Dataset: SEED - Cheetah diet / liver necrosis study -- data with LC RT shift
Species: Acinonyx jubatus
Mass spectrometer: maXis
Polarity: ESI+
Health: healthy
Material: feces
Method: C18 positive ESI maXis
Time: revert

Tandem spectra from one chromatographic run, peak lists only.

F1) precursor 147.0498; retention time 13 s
84.960 100
68.983 27
86.992 23
84.081 14
69.983 10
105.004 9
106.999 5
96.989 5
87.992 5
134.941 4

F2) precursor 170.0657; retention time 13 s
84.959 100
86.993 76
68.982 56
105.003 34
110.008 26
96.988 22
128.018 22
102.969 8
69.983 8
99.029 8

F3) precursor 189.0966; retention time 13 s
84.960 100
86.993 29
68.982 21
105.002 20
102.970 7
117.040 6
88.990 5
99.028 5
88.952 4
107.002 4

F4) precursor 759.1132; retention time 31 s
622.029 100
121.065 43
623.031 14
138.090 8
540.005 4
176.065 4
139.094 3
122.068 2

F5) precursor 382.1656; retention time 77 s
202.038 100
184.028 99
220.049 32
283.095 25
156.033 16
84.960 11
203.040 9
185.032 8
174.043 8
301.106 7

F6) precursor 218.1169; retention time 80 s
122.058 100
137.059 60
146.064 21
156.033 19
138.023 19
100.077 13
174.044 11
119.050 9
128.054 9
192.055 8

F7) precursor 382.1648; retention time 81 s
202.038 100
184.028 95
220.049 26
283.095 18
203.042 9
174.044 8
156.033 8
138.023 8
84.959 6
185.032 6

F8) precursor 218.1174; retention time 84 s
122.057 100
105.070 31
137.059 30
156.032 28
146.064 17
138.021 16
174.044 15
128.055 13
156.011 11
119.049 10

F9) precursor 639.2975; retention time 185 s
187.107 100
136.076 32
435.187 25
185.092 22
334.142 18
251.103 14
316.129 12
288.154 11
223.108 9
417.170 9

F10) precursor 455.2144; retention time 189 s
223.071 100
195.076 80
224.076 11
116.070 11
196.079 10
294.144 9
129.101 8
322.140 8
187.145 5
179.080 5

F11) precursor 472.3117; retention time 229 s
177.054 100
145.028 30
86.095 26
206.119 21
234.110 21
242.151 21
294.217 20
277.186 19
470.261 13
225.124 11

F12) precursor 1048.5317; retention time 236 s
844.423 100
862.431 93
1048.532 57
845.424 49
731.340 45
863.434 45
826.414 38
749.352 23
648.307 23
846.427 16

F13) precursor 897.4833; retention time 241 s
897.481 100
522.264 67
669.336 49
423.197 39
235.119 27
494.269 19
670.335 18
709.407 17
641.345 15
523.273 14

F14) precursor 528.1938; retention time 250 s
505.177 100
487.168 34
506.180 20
196.943 9
507.177 8
488.170 8
263.137 7
503.155 5
297.223 4
469.158 4

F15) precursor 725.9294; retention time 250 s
169.132 100
197.127 94
298.175 81
604.865 65
215.139 61
605.366 55
456.280 33
300.154 28
605.865 27
456.784 25

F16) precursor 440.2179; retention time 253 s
180.101 100
317.148 51
124.075 34
120.077 11
181.105 11
440.219 11
162.090 10
303.172 10
300.116 8
438.238 8

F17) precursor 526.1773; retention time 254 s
503.162 100
485.150 55
504.165 25
486.154 15
405.195 9
387.185 9
505.163 9
369.175 5
423.208 5
467.142 4

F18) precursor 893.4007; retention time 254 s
331.226 100
349.237 41
332.230 20
271.205 14
313.215 11
350.239 11
272.208 3
333.232 3
283.205 3
295.207 3

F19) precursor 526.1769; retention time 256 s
503.161 100
485.151 61
504.165 27
486.153 15
387.184 10
505.160 10
405.193 9
487.149 7
369.174 6
423.205 6

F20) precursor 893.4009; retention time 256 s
331.227 100
349.238 29
271.203 21
332.229 19
353.174 9
295.211 9
350.241 9
371.199 8
313.215 8
314.215 7

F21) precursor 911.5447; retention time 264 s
584.328 100
697.413 93
471.241 45
911.538 35
215.137 31
358.161 31
227.173 30
585.336 29
455.288 29
485.259 28

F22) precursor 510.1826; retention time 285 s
487.165 100
469.156 65
488.168 33
389.201 30
353.178 21
470.151 21
407.209 14
489.164 11
301.154 10
451.146 10

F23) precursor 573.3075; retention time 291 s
229.155 100
215.138 24
494.190 17
512.205 13
354.164 13
554.252 12
478.234 11
102.056 10
430.160 10
70.067 8

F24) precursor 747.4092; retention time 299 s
303.171 100
180.101 92
330.184 16
304.175 11
181.105 7
124.075 7
299.137 6
405.261 6
501.284 5
445.256 5

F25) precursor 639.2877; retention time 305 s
180.101 100
308.112 92
398.207 61
303.168 47
429.165 45
217.117 43
206.080 37
373.123 33
516.234 31
498.209 31

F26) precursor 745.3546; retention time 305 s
620.271 100
495.189 70
621.273 48
497.204 42
745.357 32
496.196 22
498.206 21
451.197 20
373.270 19
622.281 16

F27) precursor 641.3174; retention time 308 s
180.101 100
303.169 66
308.111 49
429.166 38
206.081 33
301.156 30
398.204 30
431.182 19
289.150 14
124.075 13

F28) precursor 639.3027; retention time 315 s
431.181 100
301.155 37
429.166 34
432.184 28
413.171 26
516.233 23
639.301 17
329.147 15
371.160 12
430.167 11

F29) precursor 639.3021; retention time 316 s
431.182 100
301.155 94
429.167 37
432.190 24
413.177 21
430.175 14
639.297 14
329.148 13
371.158 12
302.158 11

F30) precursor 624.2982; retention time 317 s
622.028 100
540.006 12
498.204 5
477.988 5
374.128 4
558.016 4
475.993 3
148.075 3
393.970 3
273.159 2

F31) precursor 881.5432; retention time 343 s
355.263 100
373.275 60
356.264 48
357.277 39
431.279 28
475.340 17
374.276 14
391.285 11
398.273 11
337.248 11

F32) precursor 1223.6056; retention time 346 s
631.280 100
1223.605 44
632.283 36
633.285 8
508.212 8
347.128 4
637.299 4
615.314 2
506.195 2
509.215 2

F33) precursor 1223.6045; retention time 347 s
631.280 100
1223.605 34
632.284 33
508.212 9
633.287 7
637.292 5
509.218 5
365.139 3
615.312 3
347.124 3

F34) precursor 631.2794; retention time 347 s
347.128 100
631.280 98
365.138 86
329.116 70
508.217 26
348.135 26
506.199 24
366.139 22
359.130 21
452.184 19

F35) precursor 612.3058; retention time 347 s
313.151 100
202.084 47
325.151 41
314.156 15
180.100 11
281.161 11
326.153 7
146.058 6
490.236 6
347.126 6

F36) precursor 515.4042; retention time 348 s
515.405 100
431.246 50
157.048 38
449.255 37
413.235 35
85.029 16
216.123 16
467.268 13
395.227 12
447.239 12

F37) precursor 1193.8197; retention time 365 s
413.266 100
414.268 31
411.250 28
803.536 8
412.249 7
802.526 5
413.195 5
801.528 4
805.458 4
804.537 4

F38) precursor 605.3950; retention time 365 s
426.251 100
408.241 91
409.249 64
445.225 58
426.751 52
408.745 45
417.246 38
427.218 35
400.244 31
371.257 28

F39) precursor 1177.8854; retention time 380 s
357.279 100
358.282 47
375.289 31
785.592 24
786.595 13
339.268 11
376.292 8
359.285 6
767.581 5
787.599 4

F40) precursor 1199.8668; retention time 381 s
415.282 100
416.285 26
807.574 16
433.292 12
413.266 8
808.578 8
417.289 4
434.296 3
809.580 3
414.270 2

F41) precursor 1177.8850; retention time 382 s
357.279 100
358.282 47
375.289 29
785.592 21
339.268 12
786.595 11
376.292 8
359.285 6
767.581 4
393.299 3

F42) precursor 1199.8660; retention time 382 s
415.281 100
413.266 36
416.285 26
807.573 16
433.292 13
414.269 10
808.576 9
417.288 4
434.296 3
809.581 2

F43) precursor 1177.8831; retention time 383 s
357.278 100
358.282 28
375.289 15
785.590 8
373.273 7
339.268 6
355.262 5
376.292 4
786.594 4
359.285 4

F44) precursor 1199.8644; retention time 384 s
413.266 100
415.281 72
414.269 30
416.285 17
433.292 10
807.574 9
808.576 4
417.287 3
434.295 3
805.554 3

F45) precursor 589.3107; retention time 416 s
589.312 100
299.139 36
485.362 19
126.942 17
180.102 17
507.345 15
223.070 14
489.333 13
301.157 11
464.219 10

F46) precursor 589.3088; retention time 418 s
299.137 100
589.312 49
180.101 34
300.140 34
303.169 17
464.220 11
301.154 10
181.104 9
485.359 8
486.372 7

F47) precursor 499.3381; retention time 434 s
499.338 100
433.262 14
451.269 13
415.248 8
497.364 6
179.069 4
397.242 4
416.258 2

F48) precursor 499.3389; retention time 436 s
499.340 100
451.270 71
433.263 70
415.250 69
397.240 32
434.265 17
497.359 11
416.254 11
452.271 8
179.068 5

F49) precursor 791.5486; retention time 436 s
451.272 100
433.263 56
791.552 46
415.252 40
434.268 20
452.280 20
416.259 9
417.259 6
419.354 6
399.324 5

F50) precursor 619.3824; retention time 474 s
540.004 100
477.991 34
558.019 27
475.993 23
393.970 18
455.988 17
413.977 17
415.970 10
457.979 9
331.955 8

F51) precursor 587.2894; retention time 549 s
299.138 100
301.156 33
300.141 18
123.042 5
302.158 5
585.289 4
195.098 3
193.082 2

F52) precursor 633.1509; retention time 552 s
633.149 100
357.069 10
301.060 5
356.069 5
358.072 4
223.066 4
123.044 4
227.087 4
225.043 4
237.107 4

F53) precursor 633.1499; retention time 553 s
633.151 100
357.067 11
223.065 8
287.008 5
225.063 4
355.069 4
299.064 4
286.006 3
301.062 3
373.098 3

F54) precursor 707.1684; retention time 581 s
707.170 100
356.073 5
357.068 4
223.065 4
355.071 3
431.088 3
373.097 3
359.030 3
281.049 3
358.071 2

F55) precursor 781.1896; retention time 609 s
781.188 100
357.068 12
356.069 11
355.069 10
281.051 6
299.060 5
285.012 5
301.058 4
361.025 4
223.061 4

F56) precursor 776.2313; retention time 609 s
355.070 100
299.060 51
285.009 41
356.068 39
371.100 39
223.064 39
359.029 38
429.091 26
341.018 24
357.067 22

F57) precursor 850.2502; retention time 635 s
355.070 100
356.070 38
371.101 38
429.087 30
359.029 25
223.064 24
357.068 22
299.060 20
281.050 16
372.104 13

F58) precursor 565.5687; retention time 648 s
282.280 100
310.312 91
311.314 30
327.335 21
281.293 21
299.304 18
283.280 18
309.328 18
300.307 11
565.565 10

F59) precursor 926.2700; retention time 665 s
355.070 100
356.071 42
359.027 38
429.084 36
371.102 35
299.061 30
372.100 29
223.063 25
281.050 18
357.070 18

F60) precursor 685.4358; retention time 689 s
685.435 100

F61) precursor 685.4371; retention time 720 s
685.438 100
158.966 13
683.451 7
197.078 7
209.080 7
237.112 7
325.161 6
123.044 6
216.923 6
64.978 4
